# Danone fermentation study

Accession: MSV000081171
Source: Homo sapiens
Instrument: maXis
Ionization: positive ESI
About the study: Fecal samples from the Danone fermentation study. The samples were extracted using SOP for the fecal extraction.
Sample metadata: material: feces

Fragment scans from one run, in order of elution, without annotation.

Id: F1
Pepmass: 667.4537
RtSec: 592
productMz: [99.078,115.072,117.091,175.132,186.122,229.148,255.156,305.872,331.739,371.239,385.227,387.243,487.330,496.339,563.401,621.412,648.114,648.440,648.787,664.462,665.503,665.573,667.456]
I: [4,4,9,5,5,5,5,6,5,6,6,5,7,5,4,5,6,5,5,7,7,5,100]

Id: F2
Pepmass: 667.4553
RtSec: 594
productMz: [99.080,117.091,175.131,186.129,215.146,233.178,244.169,247.837,273.189,286.860,302.208,305.872,311.303,325.221,365.141,389.249,409.269,447.295,563.369,641.437,660.462,665.139,665.474,665.807,667.456]
I: [3,4,6,4,5,3,5,3,5,3,3,3,3,3,5,4,4,3,3,2,3,3,6,5,100]

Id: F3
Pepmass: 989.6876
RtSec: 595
productMz: [81.030,117.090,175.133,261.109,331.210,341.196,447.304,505.352,563.361,621.416,622.423,642.311,653.069,677.443,679.461,737.503,738.507,795.552,796.565,860.293,902.091,937.266,960.153,965.648,966.143,969.668,974.744,986.209,986.691,987.203,987.557,987.714,989.686]
I: [2,4,6,1,2,1,1,2,2,1,1,2,2,1,3,4,2,4,2,1,2,2,2,1,1,2,1,5,10,12,2,20,100]

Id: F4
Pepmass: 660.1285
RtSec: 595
productMz: [87.046,115.072,117.091,146.116,157.128,175.130,179.106,203.128,233.171,247.831,249.110,273.170,302.199,305.872,313.195,342.220,379.260,409.274,409.761,447.316,448.292,561.361,563.371,582.384,621.420,656.764,657.085,657.143,657.357,657.447,657.505,657.699,657.774,658.109,658.396,658.463]
I: [27,14,50,11,20,11,11,13,13,21,17,17,14,12,12,18,12,13,14,11,13,11,27,11,12,12,13,13,11,100,26,15,80,57,24,14]

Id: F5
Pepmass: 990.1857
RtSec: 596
productMz: [99.080,117.091,157.125,233.173,261.166,271.158,292.076,331.188,337.105,389.251,505.339,563.373,621.423,658.450,679.467,737.507,738.495,795.536,796.531,853.609,902.156,959.645,969.669,986.185,986.684,987.058,987.107,987.212,987.602,987.712,988.219,988.558,988.673,990.187]
I: [2,1,1,2,1,1,1,1,2,1,1,2,2,1,2,2,1,2,2,1,1,2,1,4,5,1,1,14,1,21,11,1,31,100]

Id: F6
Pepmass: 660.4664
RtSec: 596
productMz: [81.033,115.073,117.091,175.135,186.126,247.157,247.831,267.177,273.180,286.857,305.870,312.695,322.206,350.230,361.248,364.240,371.244,389.260,427.301,438.283,447.287,467.314,495.257,505.339,506.335,563.380,612.936,621.316,621.422,657.444,657.509,657.547,657.783,658.103,658.430,658.523]
I: [21,14,42,21,21,25,36,35,16,25,12,13,18,15,19,15,13,13,18,13,33,14,18,30,16,18,13,15,28,75,21,19,100,46,30,18]

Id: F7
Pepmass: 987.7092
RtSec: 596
productMz: [87.044,117.092,137.106,175.134,273.958,331.205,445.294,447.288,505.332,560.045,563.370,564.375,612.379,619.409,621.414,622.434,679.471,680.483,737.497,738.503,767.650,795.538,853.593,902.085,911.643,912.611,960.150,960.634,965.651,966.161,970.659,984.176,984.725,985.710,986.179,987.707]
I: [44,36,19,19,10,12,13,24,23,15,25,12,11,18,26,17,21,11,32,11,11,16,30,14,18,26,17,13,15,17,11,13,12,11,36,100]

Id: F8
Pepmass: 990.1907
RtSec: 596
productMz: [81.029,87.046,101.069,117.088,175.130,188.039,233.180,273.193,389.248,390.250,446.284,545.363,563.386,621.414,622.422,679.454,680.463,737.497,738.495,795.542,836.581,853.603,901.580,911.620,938.625,965.680,979.209,985.770,986.190,986.691,987.207,987.708,988.078,988.217,988.673,990.189]
I: [1,1,1,2,2,1,1,1,1,1,1,1,1,1,1,2,1,3,1,1,1,1,1,1,1,1,1,1,4,6,17,17,1,13,19,100]

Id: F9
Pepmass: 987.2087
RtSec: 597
productMz: [87.044,99.080,101.069,117.090,157.104,175.133,177.116,389.263,447.292,505.340,563.384,621.414,677.451,679.462,680.475,735.474,737.500,738.473,738.526,795.534,796.561,853.592,902.078,911.627,965.655,966.164,969.668,980.350,983.656,984.734,985.220,985.423,987.213]
I: [16,10,8,22,9,13,8,9,22,10,11,13,6,11,13,7,15,7,8,14,6,11,8,9,10,10,14,7,11,9,13,7,100]

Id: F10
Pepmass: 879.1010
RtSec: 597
productMz: [87.044,157.124,206.139,215.161,295.184,302.207,365.143,438.295,505.330,586.382,593.323,623.430,719.511,784.538,795.539,807.617,845.089,854.618,855.599,856.112,857.111,874.621,875.093,875.669,876.138,876.610,876.656,876.712,877.119,877.211,879.098]
I: [5,11,5,6,4,4,7,5,4,4,5,5,6,4,4,10,4,4,15,8,4,5,5,6,11,16,12,8,10,5,100]

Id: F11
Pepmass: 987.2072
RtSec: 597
productMz: [99.082,115.074,117.090,157.120,175.132,203.127,229.142,233.176,255.155,331.225,447.307,505.337,563.367,621.423,679.455,737.493,795.545,796.565,853.577,901.600,911.616,965.659,966.161,966.657,980.214,982.920,983.709,984.725,985.243,985.703,987.210]
I: [8,6,12,7,10,5,5,8,6,8,9,12,15,10,14,13,17,6,15,5,10,13,5,13,5,5,9,10,27,6,100]

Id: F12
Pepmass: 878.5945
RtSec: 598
productMz: [99.081,100.083,117.099,137.109,157.125,193.153,206.138,337.105,394.248,439.290,487.811,503.311,526.349,731.392,737.500,806.595,822.582,850.360,855.589,856.041,856.593,860.711,874.597,874.661,875.602,876.110,876.624,876.687,878.597]
I: [6,5,4,3,9,3,4,4,3,3,3,4,3,3,3,4,4,3,5,5,4,3,12,3,7,15,15,3,100]

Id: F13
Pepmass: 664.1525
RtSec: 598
productMz: [81.030,87.044,99.082,117.091,175.132,186.124,233.175,244.164,247.795,247.831,267.181,302.710,322.209,380.245,389.251,409.266,429.278,438.289,447.292,467.302,487.320,496.329,505.333,525.346,563.375,621.417,661.447,661.504]
I: [49,54,26,82,40,27,49,40,26,100,36,25,35,32,67,35,28,35,76,46,32,30,63,37,29,45,31,30]

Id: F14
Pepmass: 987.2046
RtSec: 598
productMz: [81.030,87.045,117.089,175.133,203.128,331.207,389.244,447.299,505.331,563.378,621.420,679.463,680.457,737.510,738.514,795.544,824.544,853.575,854.589,909.607,911.629,966.159,966.663,969.687,970.676,983.691,984.211,984.723,985.246,987.203]
I: [7,16,11,15,6,5,9,7,8,12,15,13,9,11,6,12,5,18,5,6,6,14,6,7,5,13,6,20,7,100]

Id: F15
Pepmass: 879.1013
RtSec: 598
productMz: [87.013,109.106,117.091,157.123,206.144,214.138,331.206,422.318,429.280,543.378,562.296,585.393,599.432,631.421,718.727,747.047,783.555,807.611,821.906,822.547,835.031,843.552,855.575,856.108,856.589,857.096,858.573,874.576,875.582,876.123,876.614,876.672,876.919,877.109,879.104]
I: [4,4,10,6,5,4,4,7,6,4,4,4,4,6,4,4,4,5,4,4,6,6,5,10,4,9,6,4,6,38,18,6,5,14,100]

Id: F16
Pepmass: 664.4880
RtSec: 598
productMz: [81.029,99.079,101.096,117.090,157.119,175.132,186.124,215.146,233.178,247.831,267.180,305.869,331.209,344.903,380.245,389.255,409.267,438.295,447.295,467.305,467.813,496.342,496.827,505.334,563.376,621.418,660.465]
I: [59,39,57,93,46,71,96,73,53,78,42,59,48,48,43,66,68,95,66,46,36,38,36,67,45,100,54]

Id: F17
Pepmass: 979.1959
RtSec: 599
productMz: [81.068,87.044,99.082,117.090,157.118,175.133,186.126,203.129,233.171,244.165,258.166,273.188,302.215,302.709,331.224,337.112,360.260,369.256,389.258,447.284,456.320,563.368,621.421,679.465,735.504,737.499,738.510,853.580,911.632,951.679,969.666,974.658,975.167,975.683,976.161,976.695]
I: [17,51,27,80,21,77,18,29,21,29,17,24,15,27,23,15,16,19,33,13,15,20,29,22,23,21,14,44,30,21,16,50,100,42,30,16]

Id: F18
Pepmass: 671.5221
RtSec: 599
productMz: [387.247,388.256,667.456,667.791,668.124,668.459,668.797,669.130,669.439,669.933,671.521]
I: [7,3,10,100,90,49,18,6,9,5,8]

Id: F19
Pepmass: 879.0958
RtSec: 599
productMz: [81.031,99.078,157.105,215.166,325.216,337.108,429.286,467.311,478.321,507.336,564.389,583.891,670.966,720.511,759.166,783.543,827.565,829.362,855.585,856.106,856.592,874.566,875.083,875.243,875.600,875.930,876.115,876.618,877.122,879.099]
I: [4,4,4,7,3,7,6,3,3,4,3,4,3,3,3,4,4,3,11,7,5,3,3,3,3,3,34,34,19,100]

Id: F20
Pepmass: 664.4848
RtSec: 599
productMz: [87.045,117.091,157.119,175.133,186.121,215.145,233.175,235.166,244.163,247.832,267.177,291.221,325.212,344.900,371.237,389.247,409.270,447.294,467.310,505.334,506.337,525.347,563.384,621.420,661.448]
I: [51,100,41,59,55,66,69,34,38,72,83,41,36,37,34,42,59,82,74,68,34,47,59,90,46]

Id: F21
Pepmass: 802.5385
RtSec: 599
productMz: [81.032,87.044,175.137,229.146,261.172,329.207,366.126,380.287,514.369,566.273,667.462,747.586,783.874,784.239,798.546,798.865,799.228,799.472,799.523,799.605,800.029,800.465,800.551,800.607,800.898,802.543]
I: [9,22,7,7,9,9,7,9,7,7,9,9,9,7,7,12,13,11,10,24,8,7,39,19,30,100]

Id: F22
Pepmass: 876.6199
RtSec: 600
productMz: [157.123,337.115,338.116,416.247,467.299,469.304,496.340,584.399,643.342,643.430,661.451,662.436,757.036,789.867,822.555,833.208,849.581,853.593,855.597,856.094,856.588,872.587,873.079,873.496,873.584,873.966,874.093,874.572,874.609,875.089,876.616]
I: [25,10,12,9,9,11,16,17,9,10,15,9,9,9,10,9,20,11,12,34,9,76,100,10,47,18,42,20,21,11,49]

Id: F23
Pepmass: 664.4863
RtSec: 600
productMz: [81.031,87.045,99.080,117.092,157.123,175.134,233.176,247.831,248.165,267.178,286.861,305.872,306.208,313.191,325.223,380.244,389.252,409.273,410.270,438.287,438.793,447.288,467.309,496.325,505.337,506.342,554.375,563.374,621.425,660.456]
I: [55,85,63,100,39,69,34,31,44,64,47,68,36,36,58,37,91,47,38,79,48,63,42,31,42,34,34,42,66,47]

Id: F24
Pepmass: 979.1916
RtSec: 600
productMz: [87.043,99.078,101.095,115.076,117.092,157.120,159.137,175.131,215.143,233.177,244.166,291.215,302.208,302.709,331.230,386.795,390.248,429.290,447.294,505.348,563.372,621.422,661.437,679.453,680.459,737.501,738.504,795.543,853.582,855.586,969.674,974.671,975.170,975.660,976.172,977.656]
I: [59,17,23,30,60,46,22,44,20,74,49,23,40,39,27,23,23,22,37,34,28,37,17,29,17,33,32,69,30,25,17,24,100,38,40,19]

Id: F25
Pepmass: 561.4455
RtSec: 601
productMz: [90.976,149.129,159.117,191.107,217.113,222.971,249.148,249.926,275.201,279.907,281.317,282.278,283.271,291.190,299.202,310.311,326.120,327.187,337.099,365.141,391.068,393.213,395.420,433.194,455.958,457.308,477.009,494.871,515.322,516.330,558.471,559.277,559.386,559.519,559.862,561.453]
I: [6,5,5,9,9,5,31,5,5,9,5,10,5,5,7,32,7,6,20,11,6,11,5,6,6,8,6,6,21,7,11,6,100,91,11,67]

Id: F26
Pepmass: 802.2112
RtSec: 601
productMz: [81.032,87.046,115.082,175.134,255.153,264.960,284.814,397.910,411.263,488.346,503.318,621.405,649.424,668.148,735.522,739.464,783.523,783.881,784.213,786.849,798.814,799.217,799.557,799.616,800.424,800.508,800.561,800.708,802.207]
I: [11,21,10,9,11,11,8,10,9,9,9,10,8,11,9,11,20,20,11,9,12,9,26,22,11,18,48,12,100]

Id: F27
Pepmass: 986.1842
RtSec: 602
productMz: [81.030,87.042,99.079,117.090,157.118,203.131,273.201,313.198,371.233,389.246,563.376,564.377,621.415,679.463,680.461,737.503,738.501,795.546,796.549,853.590,854.590,911.630,965.652,966.161,966.655,967.160,969.682,982.133,983.709,984.216,986.185]
I: [13,46,10,10,7,9,7,8,8,9,9,9,18,17,7,18,11,17,15,14,9,10,28,20,13,12,7,7,14,23,100]

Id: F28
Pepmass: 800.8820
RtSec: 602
productMz: [87.044,88.050,99.079,233.177,253.118,258.164,316.719,331.230,406.213,495.328,512.338,639.535,641.432,662.454,668.063,718.999,735.481,752.506,760.966,783.523,783.899,784.195,797.582,798.611,798.884,799.244,800.882]
I: [43,24,19,25,14,17,15,22,14,20,17,14,14,19,15,16,22,21,17,22,15,22,43,26,14,22,100]

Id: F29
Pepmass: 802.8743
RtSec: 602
productMz: [87.044,99.082,203.125,283.146,296.184,337.110,389.266,394.238,447.280,554.374,563.369,574.370,591.371,639.501,670.458,742.985,783.556,783.870,784.220,784.533,789.967,795.554,799.521,799.593,799.658,800.024,800.549,800.603,800.884,801.136,801.229,802.876]
I: [13,11,9,9,7,8,10,8,8,12,7,9,8,11,8,9,8,19,15,9,7,7,8,19,9,11,15,10,31,8,43,100]

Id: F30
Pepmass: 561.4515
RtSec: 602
productMz: [90.087,101.071,131.993,136.073,158.966,159.119,202.983,226.927,247.099,249.037,249.148,251.131,282.272,310.301,337.068,337.095,346.990,365.139,392.865,393.292,393.352,398.023,425.212,445.233,446.968,463.442,503.106,513.336,515.315,521.826,532.453,546.515,558.623,559.381,559.516,559.869]
I: [7,11,5,6,4,5,6,5,7,5,17,5,10,9,6,5,4,6,8,5,6,6,5,5,5,6,4,9,19,8,5,5,6,100,87,18]

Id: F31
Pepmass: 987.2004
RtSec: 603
productMz: [87.045,99.082,157.125,175.134,203.127,255.161,389.248,447.290,505.330,563.379,564.381,621.415,679.462,680.459,737.508,738.506,795.538,796.548,853.602,911.630,965.663,966.166,966.666,967.156,969.662,983.703,984.215,984.724,985.226,987.207]
I: [19,8,5,6,6,4,6,4,7,9,4,9,9,6,11,5,7,6,6,7,6,14,8,6,5,8,5,10,11,100]

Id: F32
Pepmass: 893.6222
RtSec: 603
productMz: [87.042,157.114,177.121,203.128,206.140,237.808,264.157,283.008,287.183,305.889,316.220,527.362,555.914,565.390,581.422,613.403,668.114,695.980,708.935,711.562,721.622,722.570,752.855,783.548,783.895,793.763,836.870,841.245,873.103,889.686,890.632,891.138,891.634,893.616]
I: [8,8,10,6,10,5,6,6,6,8,8,7,6,5,7,6,9,6,6,6,12,6,5,8,6,6,7,5,8,8,9,13,49,100]

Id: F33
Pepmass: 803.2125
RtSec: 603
productMz: [81.030,87.042,115.073,157.121,197.117,200.125,261.165,337.104,345.222,385.236,579.424,611.462,626.401,655.918,667.463,750.153,753.039,759.542,766.498,783.561,784.206,784.552,786.597,799.224,799.530,799.619,800.547,800.882,801.227,801.566,803.203]
I: [29,35,12,12,12,22,13,12,15,11,11,11,16,13,13,14,10,19,12,19,14,14,14,17,29,25,75,64,62,67,100]

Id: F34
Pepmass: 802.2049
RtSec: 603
productMz: [81.030,87.045,145.088,233.172,258.858,268.817,337.101,345.259,496.838,539.366,561.360,632.745,668.135,719.605,759.539,783.545,783.863,798.513,799.223,799.555,799.903,800.044,800.488,800.553,802.202]
I: [14,17,8,6,6,6,9,6,6,6,6,6,8,6,6,11,7,7,18,16,9,6,7,45,100]

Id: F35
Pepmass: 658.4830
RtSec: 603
productMz: [81.030,87.045,99.082,101.095,115.076,117.090,175.133,186.123,215.148,233.170,244.164,247.829,248.163,255.155,267.174,302.203,313.199,317.172,322.203,342.218,343.227,371.253,389.251,390.250,409.270,409.769,438.295,438.783,447.296,467.307,495.323,496.332,505.334,525.351,554.364,655.494]
I: [43,27,54,25,20,62,36,29,38,32,21,62,33,29,100,31,24,56,26,24,21,26,59,20,61,24,64,23,53,26,22,32,59,38,26,26]

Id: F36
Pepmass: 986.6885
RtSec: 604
productMz: [87.045,99.079,117.091,146.033,157.120,175.134,233.173,313.192,337.106,389.256,447.285,505.339,563.380,565.376,621.418,679.458,680.466,737.503,738.507,795.549,796.547,853.585,911.589,965.669,966.162,966.658,967.162,969.667,983.717,984.210,984.717,986.687]
I: [77,17,32,16,20,18,16,15,23,34,23,45,41,15,62,42,21,50,21,42,39,36,23,60,91,31,22,16,17,26,35,100]

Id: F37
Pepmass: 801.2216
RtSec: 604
productMz: [81.029,87.046,200.122,203.128,287.175,325.898,337.097,354.233,385.267,409.256,438.780,495.833,524.844,653.468,719.493,737.507,777.530,783.542,783.891,797.590,797.642,798.578,798.654,799.225,799.547,799.606,799.714,801.223]
I: [20,44,48,22,19,19,19,21,21,21,18,24,18,21,22,24,18,24,24,38,25,21,24,33,34,61,19,100]

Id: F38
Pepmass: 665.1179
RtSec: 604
productMz: [81.030,87.044,101.095,117.091,118.096,175.133,200.122,228.819,244.166,247.833,248.171,267.179,273.185,286.861,305.873,313.196,325.221,331.211,380.752,389.265,409.268,438.289,447.294,467.306,496.331,505.333,563.375,621.424,661.455]
I: [45,100,35,68,33,61,34,37,40,82,33,96,45,35,72,36,60,37,33,62,89,45,83,39,44,82,77,62,53]

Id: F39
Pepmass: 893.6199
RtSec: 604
productMz: [87.044,99.080,101.072,101.091,213.110,235.162,258.165,287.185,291.221,296.965,488.317,527.361,567.440,644.392,667.454,683.576,709.659,710.672,732.015,760.586,783.559,783.882,815.552,837.208,891.032,891.151,891.340,891.487,891.534,891.644,893.619]
I: [17,9,4,6,5,14,8,6,6,6,5,5,5,4,5,5,5,5,5,7,5,7,6,6,5,20,5,5,8,26,100]

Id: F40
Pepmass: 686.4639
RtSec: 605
productMz: [87.047,117.091,136.125,215.124,244.167,271.275,286.863,293.800,313.201,385.248,495.325,524.870,525.849,563.376,616.538,667.117,667.453,667.615,667.798,668.116,668.447,668.805,680.144,683.441,683.511,683.559,683.957,684.265,684.470,684.518,684.808,686.454]
I: [16,26,13,9,11,11,11,10,14,14,15,10,10,10,12,17,29,10,24,10,9,11,11,14,11,18,13,15,12,15,13,100]
